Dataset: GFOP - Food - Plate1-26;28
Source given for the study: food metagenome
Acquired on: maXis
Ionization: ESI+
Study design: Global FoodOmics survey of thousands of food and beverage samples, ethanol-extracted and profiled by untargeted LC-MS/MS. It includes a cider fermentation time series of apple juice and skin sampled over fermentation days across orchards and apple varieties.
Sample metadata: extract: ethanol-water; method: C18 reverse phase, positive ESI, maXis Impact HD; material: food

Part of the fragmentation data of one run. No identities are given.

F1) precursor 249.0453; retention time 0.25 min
mass,Height
173.0296,32
161.0296,48
155.0189,32
147.0137,100
143.0190,78
131.0190,53
129.0030,83
119.0185,84
113.0082,29
101.0083,70

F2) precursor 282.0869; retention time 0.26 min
mass,Height
223.0661,55
203.0394,48
192.0538,44
185.0305,71
173.0287,100
167.0190,37
161.0293,53
155.0191,87
143.0203,77
127.0382,42

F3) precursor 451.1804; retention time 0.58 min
mass,Height
451.1796,100
319.1367,6
289.0605,3
288.0591,4
287.0544,51
216.1181,2
166.0872,2
150.0894,2
127.0402,4

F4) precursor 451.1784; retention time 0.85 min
mass,Height
451.1791,100
319.1340,6
288.0594,8
287.0550,41
287.0079,2
205.0481,1

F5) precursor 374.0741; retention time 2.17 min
mass,Height
273.0261,4
255.0187,6
249.0263,3
185.0161,4
165.0459,3
164.0444,10
163.0392,100
145.0296,13
135.0444,11
117.0314,3

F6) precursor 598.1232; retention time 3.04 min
mass,Height
483.0600,26
450.0888,17
449.0844,100
431.0711,19
357.0253,17
313.0678,30
311.0521,60
275.0566,20
257.0442,43
139.0408,29

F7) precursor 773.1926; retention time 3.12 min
mass,Height
292.0904,17
291.0862,100
273.0753,5
207.0666,3
165.0551,21
155.0334,4
147.0435,4
140.0417,5
139.0391,70
123.0440,20

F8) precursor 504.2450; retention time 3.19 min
mass,Height
504.2436,25
460.2538,6
343.0419,3
257.1946,18
256.1907,100
238.1796,7
187.0614,3
127.0394,2

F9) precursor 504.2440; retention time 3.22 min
mass,Height
504.2470,19
460.2548,5
343.0432,3
257.1913,17
256.1903,100
238.1820,6
220.1674,3

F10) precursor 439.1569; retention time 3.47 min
mass,Height
439.1555,23
437.2350,100

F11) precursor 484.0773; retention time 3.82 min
mass,Height
396.0281,17
395.0289,51
378.0176,17
377.0159,56
359.0016,13
340.9938,12
325.0336,91
324.0233,100
303.0505,45
185.0435,42

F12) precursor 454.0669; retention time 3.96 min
mass,Height
396.0296,11
395.0293,80
378.0221,14
377.0199,100
360.0077,8
359.0095,33
340.9983,16
325.0319,37
324.0247,23
303.0508,30

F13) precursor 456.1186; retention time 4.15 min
mass,Height
350.0645,13
349.0595,61
332.0533,18
331.0500,100
313.0375,30
297.0704,11
275.0911,9
169.0509,10
127.0405,7
107.0493,23

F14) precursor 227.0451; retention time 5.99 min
mass,Height
185.0509,9
184.0441,6
158.0404,35
156.0644,10
155.0609,100
146.0594,6
131.0308,5
129.0464,13
128.0490,34
105.0453,4

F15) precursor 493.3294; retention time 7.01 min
mass,Height
493.3281,31
478.3263,6
313.2765,6
258.1076,4
185.0753,5
184.0735,100
184.0276,3
124.9987,7
104.1070,22

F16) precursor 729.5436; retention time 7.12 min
mass,Height
605.5457,8
604.5402,44
603.5349,100
601.5161,16
339.2896,10
265.2551,14
184.0734,34
183.0420,9
148.9967,5
135.1180,5

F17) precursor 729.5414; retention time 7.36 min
mass,Height
605.5483,13
604.5368,50
603.5357,100
602.5275,6
601.5236,7
339.2884,13
265.2528,22
247.2449,8
184.0735,34
183.0390,6

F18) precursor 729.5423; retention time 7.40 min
mass,Height
605.5396,10
604.5384,46
603.5341,100
601.5161,10
600.5022,7
339.2899,11
265.2541,10
184.0730,39
183.0415,8
148.9964,9

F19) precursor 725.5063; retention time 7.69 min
mass,Height
725.5059,20
604.5393,20
603.5353,100
601.5239,8
600.5070,10
599.5015,27
577.5184,10
339.2901,8
265.2531,14
148.9986,32

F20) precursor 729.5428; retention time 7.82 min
mass,Height
726.5095,6
605.5349,7
604.5396,43
603.5350,100
601.5156,6
339.2878,11
265.2530,14
184.0732,32
183.0417,8
121.1028,6

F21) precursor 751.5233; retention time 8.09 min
mass,Height
751.5258,84
748.5018,15
626.5239,26
625.5162,42
603.5360,23
578.5254,22
577.5188,41
469.2657,15
184.0723,34
148.9973,100

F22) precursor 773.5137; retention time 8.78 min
mass,Height
773.5046,100
771.5106,14
604.5384,19
603.5358,72
491.2387,9
339.2867,15
265.2559,13
195.0040,19
184.0737,23
183.0455,9

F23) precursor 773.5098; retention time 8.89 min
mass,Height
773.5054,100
771.5009,11
604.5399,26
603.5355,61
491.2525,7
469.2737,10
339.2899,11
265.2548,8
195.0044,16
184.0736,14

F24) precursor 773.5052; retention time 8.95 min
mass,Height
773.5078,100
771.5082,15
604.5346,23
603.5354,65
601.5242,9
491.2456,13
339.2937,17
195.0024,20
184.0717,19
183.0406,10

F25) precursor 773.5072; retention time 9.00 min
mass,Height
773.5091,100
604.5450,27
603.5369,69
491.2486,9
469.2632,8
339.2891,16
327.2280,10
265.2499,9
195.0026,16
184.0724,11

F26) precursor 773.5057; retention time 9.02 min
mass,Height
773.5081,100
771.4997,11
604.5392,37
603.5328,60
491.2537,12
469.2663,9
339.2897,11
327.2261,13
195.0031,18
184.0723,27

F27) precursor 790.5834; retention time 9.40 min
mass,Height
605.5416,10
604.5390,35
603.5345,100
601.5173,5
339.2880,6
265.2522,9
186.0771,13
185.0763,21
184.0732,73
183.0404,6

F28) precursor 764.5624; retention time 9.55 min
mass,Height
636.5916,11
579.5228,10
578.5219,34
577.5192,100
576.5072,5
575.5093,6
265.2527,5
185.0762,7
184.0730,18
183.0426,7

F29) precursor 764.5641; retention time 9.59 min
mass,Height
636.5932,7
579.5284,10
578.5220,42
577.5193,100
575.5018,5
265.2517,4
239.2364,5
185.0757,4
184.0733,21
183.0421,7

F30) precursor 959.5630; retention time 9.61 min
mass,Height
959.5696,100
774.5125,5
773.5129,8
681.3577,5
336.2600,4

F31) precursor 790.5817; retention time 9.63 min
mass,Height
787.6008,10
605.5427,8
604.5385,36
603.5351,99
339.2890,5
265.2524,8
186.0777,6
185.0763,15
184.0733,100
183.0401,5

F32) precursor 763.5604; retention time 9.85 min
mass,Height
636.5941,9
579.5256,7
578.5224,41
577.5192,100
576.5045,5
575.5021,8
265.2536,5
239.2367,4
184.0732,26
183.0414,7

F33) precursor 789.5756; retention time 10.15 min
mass,Height
787.6062,7
786.6000,9
605.5422,7
604.5380,31
603.5352,78
339.2895,5
265.2533,7
185.0770,7
184.0733,100
183.0414,4

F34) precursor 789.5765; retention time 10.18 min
mass,Height
787.6049,6
786.6002,9
605.5420,8
604.5388,38
603.5347,92
339.2882,6
265.2520,7
185.0764,7
184.0734,100
183.0419,4

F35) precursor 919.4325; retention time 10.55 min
mass,Height
917.7211,15
917.6307,16
753.5339,14
752.5280,51
751.5261,100
747.4863,11
626.5211,19
625.5229,36
603.5325,20
148.9979,55

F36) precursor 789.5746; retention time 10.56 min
mass,Height
605.5412,9
604.5392,45
603.5350,100
602.5236,2
601.5184,5
339.2899,6
265.2531,8
247.2389,2
184.0734,18
183.0419,5

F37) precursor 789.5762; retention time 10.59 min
mass,Height
786.5960,2
605.5415,9
604.5380,42
603.5351,100
601.5217,4
339.2906,7
265.2527,9
247.2424,3
184.0738,17
183.0424,5

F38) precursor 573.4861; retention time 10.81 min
mass,Height
573.4863,100
265.2518,49
239.2353,24
135.1181,40
121.1008,49
109.0997,50
97.1014,22
95.0839,52
93.0689,28
81.0702,28

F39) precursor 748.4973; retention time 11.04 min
mass,Height
748.4967,12
626.5211,17
625.5169,55
621.4850,12
604.5381,17
603.5356,48
577.5204,12
469.2696,13
265.2531,9
148.9975,100

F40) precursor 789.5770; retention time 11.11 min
mass,Height
605.5410,12
604.5374,43
603.5358,100
602.5201,3
601.5153,4
600.5032,6
339.2874,6
265.2529,8
184.0739,11
183.0424,8

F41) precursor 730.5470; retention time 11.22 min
mass,Height
727.5177,8
605.5452,9
604.5389,41
603.5345,100
601.5094,11
339.2887,13
265.2525,14
183.0412,8
148.9975,10
95.0867,4

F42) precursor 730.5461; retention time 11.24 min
mass,Height
727.5176,10
605.5411,7
604.5385,37
603.5356,100
601.5112,10
339.2907,12
265.2531,15
247.2426,5
183.0419,8
148.9961,10

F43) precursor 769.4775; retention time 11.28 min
mass,Height
769.4789,100
604.5410,12
603.5345,81
600.5095,16
599.5032,42
491.2524,27
489.2323,14
469.2721,21
327.2276,39
170.9783,20

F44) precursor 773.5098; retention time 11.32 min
mass,Height
773.5076,100
770.4771,6
604.5402,12
603.5350,38
599.5010,6
491.2524,10
469.2683,6
339.2883,6
327.2268,12
170.9809,6

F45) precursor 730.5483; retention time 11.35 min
mass,Height
727.5135,9
605.5411,14
604.5378,40
603.5358,100
601.5089,10
339.2911,12
265.2513,14
247.2406,6
183.0400,8
148.9974,16

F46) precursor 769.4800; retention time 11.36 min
mass,Height
769.4767,100
603.5350,57
600.5018,13
599.4973,28
491.2505,31
489.2388,9
469.2679,22
339.2908,11
327.2272,27
170.9770,16

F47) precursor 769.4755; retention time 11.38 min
mass,Height
769.4777,100
603.5347,54
600.5052,10
599.5027,39
491.2525,39
469.2689,31
339.2901,13
327.2279,32
325.2144,18
170.9796,10

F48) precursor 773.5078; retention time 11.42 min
mass,Height
773.5083,100
771.4882,5
770.4794,9
604.5372,10
603.5353,28
599.5070,6
491.2514,12
469.2708,9
327.2267,13
170.9794,6

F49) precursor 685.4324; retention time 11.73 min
mass,Height
685.4358,100
683.4380,5

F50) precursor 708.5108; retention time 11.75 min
mass,Height
665.4589,11
664.4581,41
663.4554,95
608.3959,43
607.3906,100
552.3321,35
551.3291,80
496.2704,16
495.2676,55
439.2018,13

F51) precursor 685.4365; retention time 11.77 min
mass,Height
685.4363,100

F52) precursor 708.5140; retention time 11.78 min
mass,Height
664.4564,51
663.4539,94
608.3952,41
607.3928,100
553.3379,7
552.3328,30
551.3301,96
496.2697,18
495.2678,68
439.2032,11

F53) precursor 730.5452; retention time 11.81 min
mass,Height
727.5106,28
687.4407,16
686.4409,44
605.5402,11
604.5363,46
603.5358,100
601.5095,21
579.5264,9
339.2905,14
148.9966,30

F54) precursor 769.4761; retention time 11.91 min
mass,Height
769.4755,100
603.5361,28
492.2581,15
491.2533,53
491.1940,9
489.2334,10
469.2697,32
328.2262,11
327.2267,54
170.9796,31

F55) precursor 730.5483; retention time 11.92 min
mass,Height
728.5245,10
727.5125,30
604.5400,38
603.5348,100
601.5123,18
579.5309,8
339.2889,9
265.2530,9
183.0416,9
148.9967,37

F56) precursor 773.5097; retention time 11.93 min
mass,Height
773.5060,100
771.4904,5
770.4780,4
604.5395,3
603.5384,9
492.2559,2
491.2535,12
469.2698,8
327.2273,10
170.9794,6

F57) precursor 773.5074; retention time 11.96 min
mass,Height
773.5074,100
771.4841,5
770.4807,4
604.5380,3
603.5364,10
492.2523,4
491.2522,10
469.2718,8
327.2264,11
170.9786,4

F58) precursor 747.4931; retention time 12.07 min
mass,Height
747.4930,71
626.5224,15
625.5159,57
623.4971,6
621.4866,8
604.5396,13
603.5354,50
469.2695,17
167.0081,7
148.9975,100

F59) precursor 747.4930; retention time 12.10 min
mass,Height
747.4910,69
745.4771,7
626.5190,14
625.5167,51
621.4870,9
604.5380,12
603.5361,44
469.2691,17
265.2509,6
148.9977,100

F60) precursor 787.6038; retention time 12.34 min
mass,Height
787.6021,11
785.4606,6
784.5735,5
603.5317,9
521.2164,6
339.1870,3
187.0350,9
185.0758,6
184.0737,100
146.9824,4
